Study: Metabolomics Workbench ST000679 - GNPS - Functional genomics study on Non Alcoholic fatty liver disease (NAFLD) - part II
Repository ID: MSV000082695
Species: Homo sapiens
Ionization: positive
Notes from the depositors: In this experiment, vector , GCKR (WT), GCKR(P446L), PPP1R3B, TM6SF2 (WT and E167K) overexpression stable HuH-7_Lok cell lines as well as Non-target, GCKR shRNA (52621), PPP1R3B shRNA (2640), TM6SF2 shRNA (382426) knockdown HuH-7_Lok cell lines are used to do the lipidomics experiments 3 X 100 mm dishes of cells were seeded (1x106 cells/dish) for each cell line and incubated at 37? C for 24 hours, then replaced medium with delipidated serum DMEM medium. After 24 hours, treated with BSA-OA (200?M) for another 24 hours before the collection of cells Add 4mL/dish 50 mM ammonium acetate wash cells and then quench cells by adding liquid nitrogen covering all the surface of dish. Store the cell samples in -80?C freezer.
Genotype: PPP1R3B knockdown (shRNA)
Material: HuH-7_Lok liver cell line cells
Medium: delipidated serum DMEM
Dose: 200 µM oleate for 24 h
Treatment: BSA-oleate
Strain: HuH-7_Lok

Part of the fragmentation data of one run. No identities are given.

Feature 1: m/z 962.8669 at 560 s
88.112 : 65 | 575.485 : 6 | 577.527 : 5 | 589.501 : 5 | 599.491 : 6 | 601.521 : 26 | 603.536 : 104 | 617.518 : 19 | 623.486 : 6 | 645.498 : 8 | 684.671 : 8 | 896.743 : 8 | 904.715 : 6 | 927.739 : 39 | 927.785 : 22 | 945.742 : 7 | 945.802 : 12 | 962.857 : 999

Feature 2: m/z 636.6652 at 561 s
268.299 : 195 | 286.308 : 30 | 337.274 : 14 | 368.385 : 61 | 618.649 : 317 | 619.520 : 16 | 636.664 : 999

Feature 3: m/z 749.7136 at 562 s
339.289 : 194 | 340.291 : 147 | 449.398 : 150 | 450.401 : 220 | 714.644 : 999 | 732.657 : 151

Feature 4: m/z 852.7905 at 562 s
167.069 : 57 | 535.467 : 108 | 537.491 : 60 | 547.474 : 41 | 549.483 : 120 | 551.500 : 101 | 552.472 : 35 | 553.447 : 353 | 561.486 : 75 | 563.501 : 380 | 565.517 : 170 | 575.498 : 31 | 577.518 : 999 | 578.496 : 35 | 579.468 : 382 | 580.528 : 36 | 591.533 : 161 | 593.514 : 34 | 604.537 : 45 | 605.542 : 38 | 705.560 : 36 | 817.730 : 65 | 834.751 : 31 | 835.721 : 232

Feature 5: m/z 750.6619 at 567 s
88.113 : 87 | 451.380 : 175 | 465.399 : 55 | 477.396 : 72 | 479.408 : 194 | 481.422 : 106 | 491.410 : 52 | 493.420 : 65 | 494.494 : 84 | 504.507 : 39 | 505.425 : 73 | 507.441 : 149 | 512.502 : 37 | 519.437 : 72 | 521.459 : 81 | 522.525 : 403 | 533.456 : 60 | 535.472 : 89 | 540.538 : 149 | 547.473 : 40 | 549.492 : 54 | 563.494 : 45 | 575.505 : 32 | 577.523 : 59 | 603.537 : 32 | 715.647 : 62 | 732.722 : 156 | 750.670 : 999

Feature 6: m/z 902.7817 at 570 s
561.483 : 16 | 563.501 : 17 | 575.503 : 53 | 577.502 : 25 | 579.497 : 53 | 589.513 : 39 | 591.521 : 42 | 601.519 : 36 | 602.524 : 27 | 603.528 : 425 | 604.535 : 27 | 605.513 : 27 | 617.515 : 28 | 629.525 : 36 | 631.532 : 26 | 867.747 : 73 | 884.778 : 22 | 885.761 : 120 | 902.791 : 999

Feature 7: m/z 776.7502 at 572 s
266.285 : 17 | 284.294 : 31 | 302.305 : 16 | 477.394 : 38 | 479.409 : 27 | 491.411 : 20 | 494.494 : 49 | 502.496 : 15 | 504.512 : 33 | 505.426 : 94 | 507.440 : 207 | 512.502 : 18 | 519.440 : 36 | 520.510 : 29 | 521.457 : 32 | 522.524 : 411 | 531.443 : 16 | 533.455 : 61 | 535.475 : 28 | 538.522 : 17 | 540.533 : 146 | 545.455 : 47 | 547.472 : 37 | 561.485 : 26 | 573.491 : 16 | 758.737 : 222 | 759.651 : 16 | 776.741 : 999

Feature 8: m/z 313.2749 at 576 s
57.070 : 25 | 71.087 : 23 | 91.054 : 458 | 121.029 : 28 | 149.021 : 656 | 205.085 : 178 | 239.070 : 52 | 313.273 : 999

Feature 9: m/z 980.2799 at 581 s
207.037 : 9 | 221.084 : 41 | 267.003 : 10 | 281.051 : 57 | 295.105 : 13 | 326.957 : 6 | 326.974 : 6 | 341.011 : 19 | 341.025 : 15 | 355.068 : 53 | 400.988 : 5 | 415.038 : 18 | 429.090 : 106 | 503.109 : 77 | 633.572 : 7 | 681.568 : 5 | 821.654 : 8 | 822.676 : 11 | 895.665 : 8 | 897.753 : 6 | 922.739 : 10 | 963.277 : 6 | 977.176 : 8 | 977.701 : 8 | 980.280 : 999

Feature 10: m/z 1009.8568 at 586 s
59.063 : 16 | 710.560 : 6 | 821.688 : 8 | 924.775 : 126 | 927.785 : 33 | 927.823 : 16 | 949.590 : 5 | 949.651 : 13 | 949.781 : 12 | 951.781 : 34 | 951.823 : 9 | 974.810 : 14 | 974.853 : 7 | 992.838 : 10 | 1009.843 : 999

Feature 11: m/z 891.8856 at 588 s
88.113 : 122 | 522.519 : 17 | 540.535 : 10 | 545.460 : 7 | 546.458 : 11 | 547.470 : 77 | 574.485 : 9 | 575.500 : 7 | 576.508 : 17 | 577.520 : 36 | 578.518 : 61 | 591.500 : 34 | 592.502 : 49 | 593.514 : 6 | 603.528 : 15 | 604.536 : 34 | 606.553 : 6 | 617.515 : 8 | 618.518 : 18 | 620.523 : 6 | 621.485 : 27 | 804.777 : 97 | 809.662 : 13 | 874.751 : 31 | 875.710 : 13 | 875.769 : 6 | 889.025 : 7 | 891.881 : 999

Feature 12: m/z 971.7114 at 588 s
576.512 : 87 | 603.540 : 50 | 604.542 : 199 | 606.568 : 55 | 619.520 : 63 | 620.525 : 113 | 627.535 : 57 | 628.541 : 69 | 629.547 : 61 | 630.552 : 95 | 647.559 : 79 | 648.554 : 68 | 653.547 : 94 | 654.538 : 114 | 655.557 : 56 | 656.541 : 65 | 656.573 : 198 | 671.558 : 92 | 672.570 : 133 | 682.571 : 57 | 798.667 : 100 | 846.550 : 142 | 876.597 : 48 | 918.780 : 56 | 936.807 : 866 | 954.808 : 201 | 954.855 : 71 | 971.708 : 999

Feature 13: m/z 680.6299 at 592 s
409.388 : 108 | 439.208 : 30 | 495.268 : 146 | 551.329 : 200 | 607.390 : 320 | 663.454 : 999 | 680.638 : 207

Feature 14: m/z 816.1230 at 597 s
184.072 : 34 | 250.254 : 62 | 493.418 : 33 | 516.515 : 285 | 517.440 : 58 | 543.426 : 57 | 543.442 : 78 | 545.452 : 137 | 547.474 : 999 | 549.479 : 79 | 551.505 : 37 | 571.477 : 32 | 573.482 : 45 | 573.509 : 32 | 575.504 : 36 | 785.660 : 55 | 798.791 : 41 | 799.687 : 84

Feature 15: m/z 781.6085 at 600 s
197.081 : 226 | 481.427 : 264 | 482.427 : 366 | 493.429 : 69 | 494.429 : 167 | 495.441 : 203 | 496.446 : 294 | 507.440 : 450 | 508.445 : 999 | 509.456 : 592 | 510.460 : 942 | 521.456 : 386 | 522.460 : 725 | 523.475 : 208 | 524.476 : 465 | 535.470 : 388 | 536.474 : 976 | 537.488 : 247 | 538.491 : 542 | 549.486 : 161 | 550.495 : 345 | 551.503 : 93 | 552.505 : 179 | 563.501 : 124 | 564.504 : 406 | 566.522 : 83 | 578.526 : 196 | 781.611 : 302

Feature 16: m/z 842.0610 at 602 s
88.113 : 239 | 89.115 : 99 | 233.188 : 89 | 337.267 : 86 | 495.452 : 104 | 519.439 : 133 | 521.445 : 160 | 521.463 : 80 | 543.431 : 109 | 545.460 : 109 | 547.472 : 110 | 549.477 : 82 | 550.489 : 82 | 553.509 : 220 | 553.524 : 83 | 573.490 : 999 | 575.505 : 138 | 577.512 : 42 | 577.531 : 84 | 823.729 : 101 | 824.762 : 218 | 825.680 : 370 | 837.698 : 784

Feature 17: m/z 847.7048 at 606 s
237.221 : 41 | 265.253 : 33 | 547.471 : 666 | 548.474 : 853 | 550.492 : 44 | 574.491 : 34 | 575.502 : 755 | 576.505 : 999 | 577.513 : 41 | 578.516 : 52 | 602.521 : 31 | 603.534 : 146 | 604.538 : 344 | 830.732 : 246 | 845.050 : 46

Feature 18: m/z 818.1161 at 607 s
265.258 : 34 | 495.460 : 97 | 519.445 : 180 | 521.455 : 133 | 545.457 : 136 | 547.473 : 347 | 549.487 : 999 | 551.503 : 137 | 573.489 : 81 | 575.494 : 81 | 575.513 : 48 | 577.545 : 37 | 603.527 : 85 | 801.723 : 87

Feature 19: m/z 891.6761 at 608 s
88.113 : 902 | 89.116 : 103 | 577.519 : 510 | 578.520 : 999 | 592.520 : 36 | 603.533 : 45 | 604.539 : 112 | 605.549 : 70 | 606.553 : 127 | 874.753 : 130 | 888.965 : 37 | 891.687 : 96

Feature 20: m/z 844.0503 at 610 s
233.189 : 31 | 313.277 : 32 | 339.292 : 30 | 521.458 : 213 | 545.454 : 299 | 547.471 : 148 | 549.472 : 61 | 571.466 : 92 | 573.488 : 408 | 575.503 : 999 | 577.524 : 193 | 599.503 : 53 | 601.523 : 107 | 603.533 : 67 | 827.683 : 41 | 827.717 : 59 | 827.747 : 66

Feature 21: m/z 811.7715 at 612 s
509.455 : 174 | 510.459 : 394 | 511.458 : 708 | 512.465 : 506 | 522.456 : 57 | 523.471 : 116 | 524.471 : 210 | 525.479 : 293 | 526.482 : 188 | 535.473 : 124 | 536.475 : 434 | 537.479 : 945 | 538.482 : 999 | 539.494 : 570 | 540.497 : 462 | 549.483 : 132 | 550.490 : 345 | 551.492 : 809 | 552.497 : 645 | 563.492 : 70 | 564.505 : 290 | 565.509 : 640 | 566.510 : 587 | 578.520 : 125 | 579.525 : 214 | 580.533 : 220 | 593.549 : 63 | 794.728 : 79

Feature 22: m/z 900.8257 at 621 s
271.242 : 50 | 289.254 : 80 | 290.256 : 59 | 313.273 : 44 | 339.289 : 97 | 340.294 : 87 | 574.494 : 52 | 575.505 : 424 | 576.509 : 889 | 577.513 : 999 | 578.524 : 297 | 579.527 : 300 | 599.506 : 103 | 600.509 : 344 | 601.518 : 989 | 602.523 : 120 | 603.536 : 434 | 604.539 : 105 | 605.544 : 123 | 626.523 : 107 | 627.532 : 225 | 628.540 : 237 | 629.546 : 374 | 630.554 : 108 | 631.561 : 142 | 865.755 : 99 | 883.771 : 613 | 897.917 : 61

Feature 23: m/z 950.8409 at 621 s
265.254 : 35 | 311.257 : 57 | 313.253 : 65 | 323.274 : 37 | 339.289 : 116 | 341.286 : 66 | 549.488 : 43 | 573.488 : 44 | 575.505 : 655 | 577.515 : 88 | 599.507 : 40 | 601.517 : 190 | 603.535 : 429 | 604.537 : 257 | 605.539 : 268 | 625.515 : 60 | 626.522 : 39 | 627.532 : 124 | 629.548 : 60 | 650.520 : 104 | 651.534 : 999 | 653.548 : 196 | 677.550 : 64 | 679.565 : 407 | 915.785 : 69 | 933.792 : 809

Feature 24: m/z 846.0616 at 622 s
265.243 : 70 | 339.288 : 62 | 523.448 : 42 | 523.473 : 42 | 546.454 : 136 | 547.476 : 691 | 549.490 : 281 | 551.494 : 43 | 563.500 : 378 | 571.496 : 44 | 573.490 : 393 | 574.484 : 59 | 575.457 : 44 | 575.504 : 708 | 576.504 : 118 | 576.535 : 44 | 577.523 : 999 | 591.527 : 60 | 601.496 : 60 | 601.532 : 45 | 603.526 : 185 | 603.547 : 116 | 829.725 : 230 | 844.068 : 71

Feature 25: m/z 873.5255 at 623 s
271.243 : 32 | 289.254 : 38 | 313.274 : 45 | 339.287 : 63 | 340.293 : 30 | 547.470 : 34 | 548.472 : 38 | 549.484 : 384 | 550.493 : 541 | 551.502 : 41 | 552.504 : 92 | 573.484 : 438 | 574.490 : 694 | 575.499 : 229 | 576.507 : 239 | 577.515 : 83 | 578.519 : 100 | 599.503 : 84 | 600.504 : 144 | 601.524 : 152 | 602.520 : 289 | 603.531 : 535 | 604.538 : 999 | 606.545 : 49 | 628.540 : 58 | 838.738 : 66 | 856.744 : 251 | 857.746 : 32

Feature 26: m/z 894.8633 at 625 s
88.114 : 17 | 102.129 : 9 | 262.255 : 47 | 264.268 : 76 | 611.494 : 6 | 612.495 : 7 | 612.519 : 10 | 612.609 : 163 | 614.639 : 12 | 630.640 : 7 | 829.677 : 12 | 859.701 : 8 | 877.775 : 11 | 879.726 : 15 | 879.757 : 21 | 891.897 : 11 | 892.014 : 8 | 894.853 : 999

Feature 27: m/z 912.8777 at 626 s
191.179 : 32 | 257.225 : 55 | 265.253 : 32 | 271.243 : 49 | 275.236 : 72 | 289.253 : 71 | 325.274 : 53 | 339.289 : 192 | 549.489 : 42 | 561.486 : 33 | 563.503 : 48 | 575.503 : 116 | 577.521 : 52 | 587.500 : 40 | 589.518 : 901 | 591.535 : 132 | 601.518 : 55 | 603.534 : 999 | 613.518 : 793 | 615.531 : 100 | 625.518 : 56 | 627.535 : 278 | 639.535 : 72 | 641.549 : 122 | 877.766 : 79 | 894.865 : 104 | 895.775 : 425 | 909.880 : 47

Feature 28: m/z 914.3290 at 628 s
339.288 : 61 | 563.498 : 77 | 575.509 : 67 | 578.522 : 103 | 589.516 : 368 | 590.518 : 291 | 591.530 : 187 | 592.528 : 53 | 601.518 : 126 | 603.532 : 454 | 604.534 : 197 | 605.540 : 91 | 609.869 : 81 | 610.872 : 112 | 613.520 : 70 | 614.524 : 151 | 615.532 : 999 | 617.551 : 152 | 627.534 : 82 | 628.535 : 67 | 629.550 : 205 | 632.630 : 432 | 643.568 : 102 | 650.644 : 117 | 879.777 : 57 | 896.881 : 176 | 897.791 : 265 | 914.319 : 373

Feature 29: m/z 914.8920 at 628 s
339.288 : 36 | 563.503 : 50 | 575.501 : 75 | 578.519 : 42 | 579.526 : 37 | 589.519 : 275 | 590.520 : 86 | 591.528 : 150 | 601.519 : 139 | 603.535 : 412 | 604.539 : 68 | 605.535 : 65 | 614.520 : 59 | 614.622 : 41 | 615.534 : 999 | 617.546 : 171 | 627.534 : 76 | 629.549 : 218 | 632.635 : 420 | 643.565 : 104 | 650.644 : 163 | 879.780 : 45 | 896.881 : 200 | 897.791 : 270

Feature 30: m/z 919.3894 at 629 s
88.113 : 63 | 613.888 : 545 | 614.894 : 999 | 615.901 : 94
